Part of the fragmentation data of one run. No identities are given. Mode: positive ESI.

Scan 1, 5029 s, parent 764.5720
- LARGE [above 40% of base peak]: 623.5696
- MEDIUM [10-40%]: 493.5076, 746.8453, 659.5009, 378.2899, 629.7395, 519.5380, 747.6596
- SMALL [below 10%]: 705.5365, 640.7031, 184.2191, 721.5673, 729.6798, 437.3494

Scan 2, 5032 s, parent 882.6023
- LARGE [above 40% of base peak]: 622.5544, 864.9196, 599.5873
- MEDIUM [10-40%]: 287.0115, 626.6551, 797.6647, 625.6050, 608.5726, 600.6595, 581.5596, 823.7717, 580.5538, 795.6495, 621.5308

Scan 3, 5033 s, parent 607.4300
- LARGE [above 40% of base peak]: 551.3410
- MEDIUM [10-40%]: 266.2477, 267.3076, 265.2959, 495.3462
- SMALL [below 10%]: 598.5676, 268.2778, 322.3616, 248.2081, 589.6213, 532.6218, 247.2404, 249.3083, 588.7781

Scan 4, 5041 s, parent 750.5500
- LARGE [above 40% of base peak]: 364.3022, 390.3083, 387.3767
- MEDIUM [10-40%]: 732.6320, 392.3168, 361.3743, 707.6055, 359.2906
- SMALL [below 10%]: 609.5529, 184.1822, 626.7380, 388.3314, 386.2777

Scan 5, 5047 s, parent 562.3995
- LARGE [above 40% of base peak]: 544.4891, 545.4333
- MEDIUM [10-40%]: 280.2886, 255.2616, 502.3330, 554.1719, 208.1425, 503.5491, 543.8058, 472.5137, 506.2951, 282.2326, 312.3838, 489.9686

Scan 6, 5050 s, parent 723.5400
- LARGE [above 40% of base peak]: 599.6130
- MEDIUM [10-40%]: 625.5291, 664.5601, 705.4689, 364.3645
- SMALL [below 10%]: 706.5439, 663.7948, 365.2609, 597.4551, 657.5756, 363.4259, 519.1697, 424.4084, 680.5511

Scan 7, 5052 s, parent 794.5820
- LARGE [above 40% of base peak]: 653.6525, 523.5934, 184.0670, 735.6738
- MEDIUM [10-40%]: 549.6133, 521.5120, 459.2114, 495.5651, 535.5802, 457.3130, 551.8026, 509.5425, 537.5574
- SMALL [below 10%]: 777.5122

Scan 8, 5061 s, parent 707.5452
- LARGE [above 40% of base peak]: 183.9999
- MEDIUM [10-40%]: 185.1052, 592.4785, 689.6959
- SMALL [below 10%]: 549.4437, 630.0328, 595.1242, 186.0390, 588.7338, 497.2890, 636.3589, 690.6072, 479.3618, 608.2507

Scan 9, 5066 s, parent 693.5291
- LARGE [above 40% of base peak]: 675.6183, 591.4405, 569.9685, 523.7510, 598.8008, 347.2117
- MEDIUM [10-40%]: 359.2500, 185.0603, 515.5098, 437.3612, 175.0941, 592.4617, 233.1607, 455.5420

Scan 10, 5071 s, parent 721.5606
- LARGE [above 40% of base peak]: 184.0670, 595.4138, 606.4286, 661.4364
- MEDIUM [10-40%]: 597.5528, 704.4875, 703.5700, 469.2491, 580.6028
- SMALL [below 10%]: 598.4865, 185.1278, 186.0968, 596.5182, 592.3409

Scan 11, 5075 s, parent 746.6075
- LARGE [above 40% of base peak]: 605.5850, 184.0031
- MEDIUM [10-40%]: 703.6223
- SMALL [below 10%]: 728.4733, 729.5494

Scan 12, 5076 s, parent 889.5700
- LARGE [above 40% of base peak]: 629.6137, 283.0644, 758.6667, 505.2570
- MEDIUM [10-40%]: 804.6315, 627.5820, 788.6541, 607.6018, 589.5994, 871.6023, 590.4836, 772.6899, 618.1002, 628.5498

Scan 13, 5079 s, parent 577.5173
- LARGE [above 40% of base peak]: 577.5223, 265.2156
- MEDIUM [10-40%]: 239.1499, 321.2621, 503.4809, 247.2294
- SMALL [below 10%]: 569.0961, 151.1603, 237.2560, 137.1370, 221.2765, 135.0686, 266.0634, 149.0755

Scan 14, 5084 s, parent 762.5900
- LARGE [above 40% of base peak]: 184.0175
- MEDIUM [10-40%]: 184.9785, 185.9714, 577.6000
- SMALL [below 10%]: 744.6253, 621.6890, 719.3909, 745.6113

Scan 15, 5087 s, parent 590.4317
- LARGE [above 40% of base peak]: 573.4986
- MEDIUM [10-40%]: 572.6645, 582.1057
- SMALL [below 10%]: 575.7496, 475.3873, 531.2604, 447.4472, 235.2577, 511.5323, 308.3669, 517.2259, 574.4100

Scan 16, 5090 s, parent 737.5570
- LARGE [above 40% of base peak]: 263.3001
- MEDIUM [10-40%]: 719.6134, 613.4902, 663.3831, 720.5641, 475.4243, 601.4650, 455.3178
- SMALL [below 10%]: 702.7997, 664.3267, 591.7227, 677.8422, 481.4745, 485.7197

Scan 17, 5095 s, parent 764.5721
- LARGE [above 40% of base peak]: 623.5459
- MEDIUM [10-40%]: 378.3011, 579.6727, 705.5211, 746.7861, 404.3652, 184.1039, 387.2553, 507.6594, 493.5654
- SMALL [below 10%]: 721.6742, 379.3883, 605.5699, 519.6553

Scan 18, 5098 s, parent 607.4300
- LARGE [above 40% of base peak]: 551.3337
- MEDIUM [10-40%]: 266.3169, 265.3147, 267.2554
- SMALL [below 10%]: 268.3163, 495.3408, 552.1273, 589.6572, 248.2528, 322.3349, 598.4441, 247.2261, 323.3591

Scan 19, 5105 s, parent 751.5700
- LARGE [above 40% of base peak]: 364.2651, 733.6494, 391.2958, 627.5746, 365.3438, 390.2861, 392.3055
- MEDIUM [10-40%]: 388.2807, 610.6458, 277.2106, 362.2713, 387.3296, 359.3151, 666.7482

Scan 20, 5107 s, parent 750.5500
- LARGE [above 40% of base peak]: 364.2448, 390.2570, 387.3335
- MEDIUM [10-40%]: 732.6172, 392.3484, 361.3171, 609.6235
- SMALL [below 10%]: 365.3765, 626.5790, 359.3343, 707.6246, 733.4650, 386.3531

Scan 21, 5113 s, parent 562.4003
- LARGE [above 40% of base peak]: 544.5774, 545.4769
- MEDIUM [10-40%]: 503.3810, 522.2131, 540.9399, 535.2858, 546.0798, 233.1545, 427.3364, 418.4705
- SMALL [below 10%]: 334.8343, 384.4461, 421.2962, 167.2087

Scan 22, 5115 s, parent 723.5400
- LARGE [above 40% of base peak]: 599.5664
- MEDIUM [10-40%]: 706.6259, 723.5482, 625.5417, 664.4122, 364.2264
- SMALL [below 10%]: 249.2322, 365.2389, 473.2102, 577.5477, 663.2452, 705.6694, 570.5628, 603.6237

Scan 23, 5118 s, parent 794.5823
- LARGE [above 40% of base peak]: 653.6205, 523.4617, 184.0134, 735.6160
- MEDIUM [10-40%]: 521.5101, 549.5828, 537.6326, 577.6578, 495.5300, 459.3295, 457.3164, 535.5998, 777.7498, 736.6716

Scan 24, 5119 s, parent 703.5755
- LARGE [above 40% of base peak]: 184.0360
- MEDIUM [10-40%]: 685.7861, 365.3131, 364.3418
- SMALL [below 10%]: 340.3756, 686.6890, 605.6292, 339.3559

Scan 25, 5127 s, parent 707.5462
- LARGE [above 40% of base peak]: 184.0164
- MEDIUM [10-40%]: 581.3790, 184.9723
- SMALL [below 10%]: 572.2903, 561.5810, 592.3387, 689.7037, 665.3216, 583.5496, 549.8073, 557.0939, 391.3423, 464.3570, 588.1627

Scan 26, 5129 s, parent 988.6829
- LARGE [above 40% of base peak]: 689.8505, 903.8159, 715.9146
- MEDIUM [10-40%]: 971.8584, 904.8512, 857.5916, 717.8529, 629.6290, 655.6745, 709.4225, 341.3417, 605.5612, 665.7573, 547.8541

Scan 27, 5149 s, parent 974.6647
- LARGE [above 40% of base peak]: 627.5638, 889.6588, 655.5944, 625.7704, 713.5448, 773.4562, 843.6667, 675.9987, 608.7314, 864.5848
- MEDIUM [10-40%]: 661.7800, 634.0640, 381.0432, 768.7126

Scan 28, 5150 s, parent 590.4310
- LARGE [above 40% of base peak]: 573.4142
- MEDIUM [10-40%]: 572.5653
- SMALL [below 10%]: 555.4319, 530.7207, 581.9757

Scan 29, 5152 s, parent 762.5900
- LARGE [above 40% of base peak]: 184.0517
- MEDIUM [10-40%]: 185.0247, 577.5845, 186.0869
- SMALL [below 10%]: 378.3491, 621.6501, 744.4976, 745.3831, 719.6043

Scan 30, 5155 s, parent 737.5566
- LARGE [above 40% of base peak]: 263.2959, 663.5682
- MEDIUM [10-40%]: 720.2037, 475.3640, 613.5885, 664.4557, 601.4728, 184.0352
- SMALL [below 10%]: 565.2416, 693.5396, 729.5913, 695.4904, 583.7357, 228.7350

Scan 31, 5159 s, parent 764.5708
- LARGE [above 40% of base peak]: 623.5976
- MEDIUM [10-40%]: 378.3245, 493.4437, 705.5157, 387.3857, 579.6910, 602.3138, 184.1270, 521.4657
- SMALL [below 10%]: 467.5329, 519.8989, 185.2020, 640.7621, 746.7860

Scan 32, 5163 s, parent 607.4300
- LARGE [above 40% of base peak]: 551.3430
- MEDIUM [10-40%]: 266.3109, 265.3201, 267.2285, 268.2735, 598.7849, 495.3565, 589.4968
- SMALL [below 10%]: 590.6633, 532.5774, 299.2928, 322.3518, 249.3111

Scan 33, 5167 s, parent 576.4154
- LARGE [above 40% of base peak]: 558.8456
- MEDIUM [10-40%]: 265.3272, 559.5953, 266.3128, 475.4357, 321.2999, 515.2786, 501.5485, 237.2570, 520.4829, 441.1126, 306.2093, 399.4583, 478.5403

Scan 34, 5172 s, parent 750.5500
- LARGE [above 40% of base peak]: 364.2274, 390.2513
- MEDIUM [10-40%]: 387.2815, 732.5897, 392.3547, 361.3540, 609.5409
- SMALL [below 10%]: 707.6033, 359.2828, 365.3622, 690.3555

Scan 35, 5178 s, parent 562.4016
- LARGE [above 40% of base peak]: 544.5328, 553.8862
- MEDIUM [10-40%]: 545.4874, 388.2167, 475.2371, 279.2761, 361.1730, 432.8952, 248.8969, 295.3088, 255.1820, 326.2923, 527.6620, 311.2504

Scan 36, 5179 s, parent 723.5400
- LARGE [above 40% of base peak]: 599.6378
- MEDIUM [10-40%]: 706.6323, 364.3180, 664.5823, 577.6030, 625.6335, 365.3202
- SMALL [below 10%]: 705.6354, 360.4298, 249.2579, 510.3319, 600.7014, 359.3546, 597.3585

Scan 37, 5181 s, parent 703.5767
- LARGE [above 40% of base peak]: 184.0084
- MEDIUM [10-40%]: 685.6037, 365.3069, 364.2732
- SMALL [below 10%]: 605.6879, 339.3207, 695.7342

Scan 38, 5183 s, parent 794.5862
- LARGE [above 40% of base peak]: 653.5405, 523.4177, 184.0865
- MEDIUM [10-40%]: 794.5937, 521.5088, 549.5782, 735.6183, 777.7044, 535.5937, 495.4890, 537.6211
- SMALL [below 10%]: 459.2275, 457.2451, 551.6089

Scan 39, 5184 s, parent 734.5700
- LARGE [above 40% of base peak]: 184.0134
- MEDIUM [10-40%]: 716.8007
- SMALL [below 10%]: 185.0075

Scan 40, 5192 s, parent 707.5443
- LARGE [above 40% of base peak]: 184.0431
- MEDIUM [10-40%]: 707.5430, 689.6541, 592.5203, 185.0322, 606.5263, 583.5773
- SMALL [below 10%]: 186.0227, 566.6432, 581.4595, 690.6182, 655.9306, 698.3758, 534.2668

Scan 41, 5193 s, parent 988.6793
- LARGE [above 40% of base peak]: 903.6863, 689.6857, 717.7417
- MEDIUM [10-40%]: 980.2882, 674.1837, 628.8636, 577.7966, 868.6906, 970.9636, 687.7950, 857.5134, 715.6867, 424.3366, 484.5211

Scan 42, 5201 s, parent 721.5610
- LARGE [above 40% of base peak]: 595.4227, 183.9856, 606.4680, 704.5895, 661.4874
- MEDIUM [10-40%]: 597.5835, 703.9782, 605.8146, 580.6968, 185.0252
- SMALL [below 10%]: 421.3867, 592.3858, 581.4596, 598.4825

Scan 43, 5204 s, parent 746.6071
- LARGE [above 40% of base peak]: 605.5800, 183.9977
- MEDIUM [10-40%]: 703.4910
- SMALL [below 10%]: 729.3990, 185.0324, 728.2731

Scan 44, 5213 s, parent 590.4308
- LARGE [above 40% of base peak]: 573.5032
- MEDIUM [10-40%]: 572.4400
- SMALL [below 10%]: 530.3868, 581.8770, 503.4177, 505.4153, 308.3648

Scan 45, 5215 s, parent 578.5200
- LARGE [above 40% of base peak]: 265.1971, 266.2423
- MEDIUM [10-40%]: 561.4402, 322.3181, 560.3285, 504.5511, 240.3045, 321.3129, 248.2526, 522.6339, 569.7247, 149.1324, 137.1210, 247.2376

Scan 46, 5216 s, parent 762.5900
- LARGE [above 40% of base peak]: 184.0296
- MEDIUM [10-40%]: 185.0187, 577.5784
- SMALL [below 10%]: 186.0028, 378.3056, 744.6635, 745.6459, 621.6426, 727.3490

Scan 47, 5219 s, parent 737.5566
- LARGE [above 40% of base peak]: 263.3001, 663.5271, 737.5563
- MEDIUM [10-40%]: 613.6020, 677.5375, 601.4533, 519.3118, 591.6531, 313.2502, 719.5646, 722.5971, 455.2927, 184.0236, 263.9386

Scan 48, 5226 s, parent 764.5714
- LARGE [above 40% of base peak]: 623.6243
- MEDIUM [10-40%]: 579.6290, 493.4683, 184.0478, 705.6310, 521.7157
- SMALL [below 10%]: 387.3255, 186.0975, 691.4467, 721.6548, 476.4355, 507.5005, 463.3971, 378.3282

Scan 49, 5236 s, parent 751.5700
- LARGE [above 40% of base peak]: 390.3637, 365.2839, 733.6174, 364.3437, 391.2776, 627.6651, 362.3253
- MEDIUM [10-40%]: 393.3585, 388.3133, 392.3321, 277.2814, 387.2856, 676.9666, 361.3918

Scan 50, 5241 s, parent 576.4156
- LARGE [above 40% of base peak]: 558.4060, 559.4571, 475.3734
- MEDIUM [10-40%]: 516.2219, 265.2755, 266.2682, 165.1040, 441.7233, 517.0203, 520.0803, 321.3054, 214.9182, 144.0504, 239.2666

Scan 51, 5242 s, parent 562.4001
- LARGE [above 40% of base peak]: 544.5450, 545.4028
- MEDIUM [10-40%]: 237.2679, 341.9402, 392.2034, 461.2652, 475.3118, 517.7286
- SMALL [below 10%]: 426.2162, 135.0813, 528.2099, 477.1862, 492.5293, 466.3460

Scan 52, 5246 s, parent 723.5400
- LARGE [above 40% of base peak]: 599.5603
- MEDIUM [10-40%]: 706.4492, 664.6165, 364.3554, 705.5148
- SMALL [below 10%]: 597.3416, 608.4305, 625.5773, 365.3577, 577.5908, 360.3104, 359.2864, 672.8527, 249.2678

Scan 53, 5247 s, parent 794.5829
- LARGE [above 40% of base peak]: 653.5715, 523.4755, 183.9998, 735.5966, 521.4716
- MEDIUM [10-40%]: 549.4828, 777.3721, 457.2817, 776.4877, 535.5692, 736.6386, 459.3089, 495.5149
- SMALL [below 10%]: 577.4698

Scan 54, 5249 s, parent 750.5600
- LARGE [above 40% of base peak]: 364.2389, 390.2596
- MEDIUM [10-40%]: 387.2731, 732.7424, 392.3021, 361.3136, 609.5763
- SMALL [below 10%]: 365.2431, 707.6852, 359.2854, 626.6181, 266.2814, 510.4224

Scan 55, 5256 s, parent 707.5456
- LARGE [above 40% of base peak]: 183.9916
- MEDIUM [10-40%]: 185.0093, 689.6376, 592.4119
- SMALL [below 10%]: 620.3362, 580.2567, 581.3341, 621.4307, 606.5460, 441.3486, 453.4534

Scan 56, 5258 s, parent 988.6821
- LARGE [above 40% of base peak]: 689.7253, 963.6114, 687.6843, 904.7560, 952.7990, 903.6169
- MEDIUM [10-40%]: 605.6953, 902.9857, 600.7596, 692.7246, 717.7689, 603.6276, 599.7445, 715.8445

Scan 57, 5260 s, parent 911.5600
- LARGE [above 40% of base peak]: 651.5281
- MEDIUM [10-40%]: 282.9543, 629.5744, 650.5726
- SMALL [below 10%]: 669.4929, 649.6025

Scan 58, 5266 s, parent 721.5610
- LARGE [above 40% of base peak]: 595.3637, 606.4574, 184.0135, 661.5383
- MEDIUM [10-40%]: 704.4311, 597.5947, 721.5682, 596.2997
- SMALL [below 10%]: 703.6404, 578.2042, 575.6455, 185.0442, 623.5897, 581.6255

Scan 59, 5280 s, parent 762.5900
- LARGE [above 40% of base peak]: 184.0078
- MEDIUM [10-40%]: 577.5176, 185.0293
- SMALL [below 10%]: 186.0551, 378.2783, 719.5078, 621.8500, 744.7751

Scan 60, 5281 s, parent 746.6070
- LARGE [above 40% of base peak]: 605.5858, 184.0225
- MEDIUM [10-40%]: 703.5125
- SMALL [below 10%]: 606.4146, 184.8535

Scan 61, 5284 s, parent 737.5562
- LARGE [above 40% of base peak]: 263.2480, 719.5564
- MEDIUM [10-40%]: 726.2457, 475.2796, 613.6217, 601.5264, 602.3345, 457.3019
- SMALL [below 10%]: 625.6348, 583.7870, 677.5957, 550.3166, 556.5108, 619.7138

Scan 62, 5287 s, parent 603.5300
- LARGE [above 40% of base peak]: 265.2098, 341.3306
- MEDIUM [10-40%]: 247.2298, 529.5732, 321.3002, 266.2290, 319.3202, 585.4277, 263.1855
- SMALL [below 10%]: 339.3246, 149.1192, 135.1131, 245.3069, 586.5431

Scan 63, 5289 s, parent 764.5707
- LARGE [above 40% of base peak]: 623.6174
- MEDIUM [10-40%]: 378.2979, 184.0376, 705.7483, 721.5101, 521.4711, 493.5082, 746.7277, 692.2598
- SMALL [below 10%]: 753.6265, 747.5588, 710.8118, 579.6702, 359.3227

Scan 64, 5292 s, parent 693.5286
- LARGE [above 40% of base peak]: 676.3164, 184.1342
- MEDIUM [10-40%]: 537.4957, 614.3491, 437.3405, 633.5292, 385.8768, 367.2714, 474.7738, 505.5016, 549.7061, 685.1346, 677.2078, 501.6828

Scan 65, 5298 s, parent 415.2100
- LARGE [above 40% of base peak]: 119.0386
- MEDIUM [10-40%]: 295.0653, 126.9975
- SMALL [below 10%]: 277.0814, 397.3243, 133.1137

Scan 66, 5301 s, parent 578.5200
- LARGE [above 40% of base peak]: 266.2015, 265.1985, 239.2556, 504.5836, 561.2990
- MEDIUM [10-40%]: 248.2316, 247.1818, 560.5248, 240.1912, 163.1761, 237.2145, 569.9484, 569.2571, 341.2680

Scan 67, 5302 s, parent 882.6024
- LARGE [above 40% of base peak]: 622.5949, 599.5709, 625.4814
- MEDIUM [10-40%]: 623.6223, 283.0150, 286.9492, 600.6122, 580.6573, 865.9741, 864.6627, 797.5374, 626.5926, 608.7823, 581.6168

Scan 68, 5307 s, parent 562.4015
- LARGE [above 40% of base peak]: 544.6046, 545.4307
- MEDIUM [10-40%]: 426.3162, 515.3760, 255.3115, 395.2612, 554.1135, 380.2344, 488.2791, 527.3347, 325.2866, 411.3085, 331.2932, 441.6548

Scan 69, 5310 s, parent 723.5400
- LARGE [above 40% of base peak]: 599.5520
- MEDIUM [10-40%]: 706.5585, 664.4884, 705.6353, 625.6007, 249.2427, 364.3098, 597.3893
- SMALL [below 10%]: 663.4860, 596.4409, 185.2261, 577.6417, 365.3122, 714.7462

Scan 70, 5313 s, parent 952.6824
- LARGE [above 40% of base peak]: 935.9109, 867.5244, 633.6929, 605.7520
- MEDIUM [10-40%]: 850.6411, 692.6714, 816.9866, 653.6699, 767.8128, 489.2101, 592.2547, 693.7587, 935.2280, 796.4421

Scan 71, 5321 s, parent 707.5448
- LARGE [above 40% of base peak]: 184.0601
- MEDIUM [10-40%]: 185.1161, 592.4652, 689.7706
- SMALL [below 10%]: 581.6616, 674.8471, 583.5512, 619.0060, 671.6474, 580.4796, 561.6478, 584.5208, 595.4239, 651.4577

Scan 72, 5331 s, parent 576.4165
- LARGE [above 40% of base peak]: 558.6225, 559.5602, 339.3549, 475.3190, 237.1876
- MEDIUM [10-40%]: 238.2242, 165.1913, 461.3344, 265.3304, 502.6909, 306.1684, 314.3835, 264.3276, 403.4122

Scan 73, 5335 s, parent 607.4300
- LARGE [above 40% of base peak]: 551.3382
- MEDIUM [10-40%]: 265.2435, 266.2393, 267.2138, 495.2820, 598.6141
- SMALL [below 10%]: 268.2908, 552.2452, 533.6578, 248.2359, 589.2440, 322.2861, 270.1203, 532.5168

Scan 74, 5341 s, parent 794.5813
- LARGE [above 40% of base peak]: 653.5712, 523.5447, 184.0260, 735.5842
- MEDIUM [10-40%]: 549.5449, 521.5328, 457.3367, 777.7208, 459.2485
- SMALL [below 10%]: 551.6153, 537.5740, 535.5320, 495.5201, 776.5905

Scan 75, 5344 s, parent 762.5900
- LARGE [above 40% of base peak]: 184.0206
- MEDIUM [10-40%]: 577.5789, 185.0136, 186.0847
- SMALL [below 10%]: 744.6796, 745.7098, 621.6285, 719.6761

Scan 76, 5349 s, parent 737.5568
- LARGE [above 40% of base peak]: 263.2830
- MEDIUM [10-40%]: 720.5815, 702.8742, 613.5483, 377.1310
- SMALL [below 10%]: 719.1332, 475.4643, 601.6672, 664.4248, 519.2972, 184.1372, 517.4654, 677.4755, 608.5474

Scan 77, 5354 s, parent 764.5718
- LARGE [above 40% of base peak]: 623.5491
- MEDIUM [10-40%]: 579.6702, 521.6934, 184.0164, 747.1130, 493.4510, 705.5656, 605.6229, 721.4836, 663.4073, 387.3214, 678.0854, 577.5480
- SMALL [below 10%]: 507.5511

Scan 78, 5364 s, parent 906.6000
- LARGE [above 40% of base peak]: 821.6324, 605.5840
- MEDIUM [10-40%]: 646.6099, 889.8212, 607.5035, 606.6115, 283.1093, 579.7160, 635.6476, 603.7167, 427.1876, 577.5336, 650.6268, 663.3497

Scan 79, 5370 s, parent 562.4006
- LARGE [above 40% of base peak]: 544.6916, 545.6299
- MEDIUM [10-40%]: 461.5023, 351.3881, 133.0924, 450.3303, 554.1922, 308.3333, 246.2622, 280.2785, 475.2469, 171.0558, 357.3832, 339.2686

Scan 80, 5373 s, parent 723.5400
- LARGE [above 40% of base peak]: 599.5846
- MEDIUM [10-40%]: 706.5183, 664.5237, 625.6642, 597.4472
- SMALL [below 10%]: 337.4135, 663.5483, 577.5405, 600.2618, 705.4532, 484.5356, 531.5184, 606.4673, 364.4126

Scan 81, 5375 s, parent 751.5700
- LARGE [above 40% of base peak]: 364.3326, 388.3188, 387.3646, 390.3057, 733.7731, 391.3520
- MEDIUM [10-40%]: 365.2678, 628.7192, 277.3005, 405.3140, 361.3442, 627.5737, 393.4026, 708.7034

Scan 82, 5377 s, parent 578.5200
- LARGE [above 40% of base peak]: 265.2129, 266.2169, 239.2442
- MEDIUM [10-40%]: 560.4511, 561.4431, 322.3658, 247.2496, 248.2568, 533.4952, 321.2655, 543.4108, 326.9824, 238.1339, 219.1844

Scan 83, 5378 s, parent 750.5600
- LARGE [above 40% of base peak]: 364.2209, 390.2522
- MEDIUM [10-40%]: 387.3054, 392.2714, 732.5507, 609.5747, 626.5898, 361.2129, 359.2042
- SMALL [below 10%]: 707.6353, 366.2819, 365.3762

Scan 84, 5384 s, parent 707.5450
- LARGE [above 40% of base peak]: 184.0566
- MEDIUM [10-40%]: 689.4941, 583.6208, 592.4614, 600.8415, 606.5711
- SMALL [below 10%]: 690.3563, 650.0716, 604.4460, 618.5411, 561.7202, 672.4877, 647.7149, 595.3539

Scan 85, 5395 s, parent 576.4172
- LARGE [above 40% of base peak]: 559.4246, 558.3494, 265.3201, 237.2686
- MEDIUM [10-40%]: 266.2348, 475.3600, 322.3834, 340.3281, 321.2914, 293.3011, 562.0208, 148.0249, 298.3550, 455.9398

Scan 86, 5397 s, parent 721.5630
- LARGE [above 40% of base peak]: 184.0261, 606.5391, 595.4499, 704.5923
- MEDIUM [10-40%]: 703.6617, 709.9780, 597.6118, 661.5765, 185.0912, 624.0023, 575.6165, 469.3412, 462.4175
- SMALL [below 10%]: 581.5378

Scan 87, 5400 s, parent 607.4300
- LARGE [above 40% of base peak]: 551.3628
- MEDIUM [10-40%]: 266.2200, 265.2857, 267.1970
- SMALL [below 10%]: 589.6202, 268.2231, 532.6428, 495.4566, 165.1498, 247.2709, 322.3731, 321.2928, 539.9457, 598.8082

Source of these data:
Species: Homo sapiens
Acquired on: LTQ Orbitrap Velos
Preparation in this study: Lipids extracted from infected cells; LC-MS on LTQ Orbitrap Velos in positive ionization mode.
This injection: strain: 2B4; material: cells; method: lipidomics, positive ionization, LTQ Orbitrap Velos; treatment: icSARS-CoV infection; dose: MOI 5; time: 36 h post-infection
Study: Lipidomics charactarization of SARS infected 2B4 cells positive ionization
